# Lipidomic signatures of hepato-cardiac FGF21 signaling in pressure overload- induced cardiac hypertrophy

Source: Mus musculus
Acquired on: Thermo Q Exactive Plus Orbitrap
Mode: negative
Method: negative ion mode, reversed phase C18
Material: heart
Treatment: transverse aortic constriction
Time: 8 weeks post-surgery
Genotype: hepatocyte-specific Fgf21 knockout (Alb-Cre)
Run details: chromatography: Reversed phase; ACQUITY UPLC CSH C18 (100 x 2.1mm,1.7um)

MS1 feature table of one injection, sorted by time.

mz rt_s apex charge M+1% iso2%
204.9396 206 3.6e5 - - -
176.8581 206 7.6e4 - - -
860.5667 206 7.4e4 1 62 -
212.9972 206 5.9e4 - - -
794.4988 207 3.4e5 1 51 -
767.4876 207 1.6e5 1 46 -
778.5040 207 8.9e4 - - -
408.2478 207 2.3e5 - - -
293.1796 207 6.1e4 - - -
776.4879 208 8.3e4 - - -
858.5515 209 9.6e4 1 52 -
173.8812 212 1.1e5 - - -
879.5041 213 1.0e5 - - -
241.8252 213 9.4e4 - - -
804.5197 213 8.6e4 - - -
479.3568 214 9.7e4 1 30 -
602.4466 214 7.9e4 - - -
203.8774 214 6.9e4 - - -
218.8773 215 1.2e5 - - -
633.4380 216 8.0e4 - - -
158.0811 217 3.6e5 - - -
330.8576 217 3.5e5 - - -
338.8581 217 2.6e5 - - -
177.8589 217 1.6e5 - - -
174.8598 217 1.6e5 - - -
341.8847 217 1.6e5 - - -
236.8415 217 1.2e5 - - -
463.1473 217 8.3e4 - - -
383.0155 217 7.0e4 - - -
399.1849 218 3.7e5 - - -
859.5884 218 3.0e5 1 61 17
171.8842 218 3.0e5 - - -
335.8567 218 2.7e5 - - -
326.1882 218 2.6e5 - - -
180.8585 218 2.4e5 - - -
332.8560 218 2.3e5 - - -
178.8577 218 2.0e5 - - -
461.1447 218 2.0e5 - - -
458.1455 218 1.6e5 - - -
455.1463 218 1.4e5 - - -
746.6145 218 1.3e5 1 35 -
302.8653 218 1.2e5 - - -
459.1435 218 1.2e5 - - -
762.6009 218 1.0e5 1 62 -
301.8663 218 9.3e4 - - -
180.9883 218 9.0e4 - - -
460.1458 218 8.9e4 - - -
839.6197 218 8.5e4 1 60 -
725.6423 218 8.3e4 - - -
615.1024 218 6.9e4 - - -
293.1796 218 6.6e4 - - -
327.1806 218 6.4e4 - - -
239.8172 218 6.3e4 - - -
308.9980 218 6.3e4 - - -
353.0047 218 6.2e4 - - -
419.0330 218 6.0e4 - - -
247.8922 219 1.7e5 - - -
304.8660 219 1.5e5 - - -
210.8479 219 9.5e4 - - -
858.5511 219 8.9e4 - - -
465.1755 219 5.9e4 - - -
855.5035 220 1.2e5 1 57 -
206.8783 220 8.0e4 - - -
176.8583 220 7.5e4 - - -
870.5305 220 1.4e5 1 56 -
212.9973 220 6.4e4 - - -
604.4621 221 2.3e5 1 36 -
409.2055 221 7.0e4 - - -
182.8606 223 1.1e5 - - -
218.8773 224 1.4e5 - - -
633.4379 224 6.4e4 - - -
247.8237 224 1.3e5 - - -
245.8159 224 8.0e4 - - -
778.5038 225 2.0e5 1 52 -
204.8781 225 1.2e5 - - -
205.8770 225 1.2e5 - - -
180.8549 225 7.6e4 - - -
762.5094 226 6.8e4 - - -
222.8736 226 6.0e4 - - -
176.8582 228 8.5e4 - - -
842.4990 228 7.1e4 1 36 -
204.9395 230 3.6e5 - - -
366.8072 230 7.7e4 - - -
804.5194 231 1.1e5 1 48 -
662.4647 231 9.0e4 - - -
293.1794 231 7.2e4 - - -
867.5193 232 2.9e5 1 51 -
782.4775 232 1.9e5 1 52 -
178.8577 232 1.7e5 - - -
218.8773 232 1.3e5 - - -
176.8583 232 7.8e4 - - -
179.8560 232 6.0e4 - - -
843.5191 233 2.3e5 1 44 14
161.8928 233 3.8e5 - - -
298.8673 233 8.5e4 - - -
184.8887 234 4.0e5 - - -
164.8943 234 3.8e5 - - -
819.5194 234 2.9e5 - - -
493.3726 234 6.0e4 - - -
905.5198 235 9.4e4 1 63 -
244.8291 235 6.9e4 - - -
207.8777 236 1.8e5 - - -
179.8591 236 1.1e5 - - -
767.4878 236 9.6e4 1 51 -
176.8583 236 7.3e4 - - -
764.4671 237 1.1e5 1 62 -
880.5146 238 3.3e5 1 59 -
846.5299 240 3.3e5 1 48 16
210.8478 240 6.6e4 - - -
209.8798 244 7.4e4 - - -
831.5030 244 6.7e4 - - -
211.8493 244 6.5e4 - - -
242.8164 244 6.3e4 - - -
178.8577 245 1.5e5 - - -
822.5304 245 1.3e5 1 55 -
618.4779 246 1.0e5 - - -
830.4992 246 9.5e4 - - -
184.8887 247 3.4e5 - - -
894.5883 247 8.0e4 1 54 -
910.5829 248 3.0e5 1 61 18
855.5037 248 1.3e5 - - -
337.8560 248 8.1e4 - - -
869.5349 249 9.8e4 1 45 -
796.5176 249 6.2e4 - - -
176.8580 250 6.8e4 - - -
210.8478 250 6.8e4 - - -
817.5036 251 1.3e5 1 52 -
889.5359 251 7.1e4 - - -
178.8576 251 1.3e5 - - -
856.5120 251 1.0e5 - - -
376.8361 251 9.0e4 - - -
862.5821 251 8.3e4 1 67 -
375.8385 251 5.9e4 - - -
176.8582 252 6.4e4 - - -
758.4773 253 8.4e4 1 65 -
795.5196 254 1.3e5 - - -
821.5908 254 1.0e5 1 43 -
204.9395 255 3.9e5 - - -
717.4721 255 1.4e5 - - -
201.8790 255 1.1e5 - - -
772.5143 255 6.4e4 - - -
176.8581 258 7.0e4 - - -
806.5357 259 1.6e5 1 45 -
178.8577 259 1.4e5 - - -
824.5363 259 1.2e5 - - -
804.5194 260 1.3e5 1 51 -
832.5146 260 8.1e4 1 58 -
761.5458 260 8.1e4 1 41 -
303.8665 260 6.3e4 - - -
886.5829 261 8.1e4 1 49 -
176.8580 261 7.9e4 - - -
652.4567 261 2.6e5 1 42 -
743.4877 262 2.0e5 - - -
293.1797 264 6.2e4 - - -
938.5928 265 1.1e5 1 70 -
215.8453 265 8.1e4 - - -
349.0133 265 6.3e4 - - -
933.4228 266 1.2e5 1 65 -
884.4187 266 9.2e4 1 53 -
832.5512 266 7.8e4 - - -
932.4242 266 6.9e4 - - -
421.0119 266 6.1e4 - - -
541.0310 266 5.9e4 - - -
860.5457 266 1.1e5 1 73 -
762.5086 267 7.6e4 - - -
219.0044 267 6.4e4 - - -
767.4875 267 6.3e4 - - -
212.9973 268 8.5e4 - - -
158.0810 269 3.7e5 - - -
209.8491 269 1.0e5 - - -
164.8943 269 3.5e5 - - -
898.5617 269 3.0e5 1 65 -
210.8478 269 7.3e4 - - -
734.4775 270 7.8e4 - - -
307.0023 270 7.1e4 - - -
834.5304 271 7.2e4 1 73 -
176.8582 272 8.4e4 - - -
588.4673 272 8.2e4 - - -
874.5617 273 1.8e5 1 58 -
210.8479 273 6.6e4 - - -
409.3116 273 2.1e5 1 32 -
795.5188 273 9.1e4 - - -
243.9529 274 7.2e4 - - -
230.9881 275 6.1e4 - - -
743.4879 276 1.8e5 1 51 -
308.9980 276 5.9e4 - - -
886.5826 277 7.5e4 - - -
938.5233 277 6.9e4 - - -
856.5510 278 1.2e5 - - -
841.5357 278 7.6e4 - - -
821.5349 278 7.0e4 - - -
764.5242 278 5.9e4 - - -
326.1881 279 2.3e5 - - -
228.9051 280 8.7e4 - - -
973.4756 280 6.5e4 - - -
907.5352 280 3.3e5 1 55 21
815.5622 280 7.3e4 1 62 -
804.4986 281 1.1e5 1 56 -
359.8460 281 9.9e4 - - -
230.9869 281 6.0e4 - - -
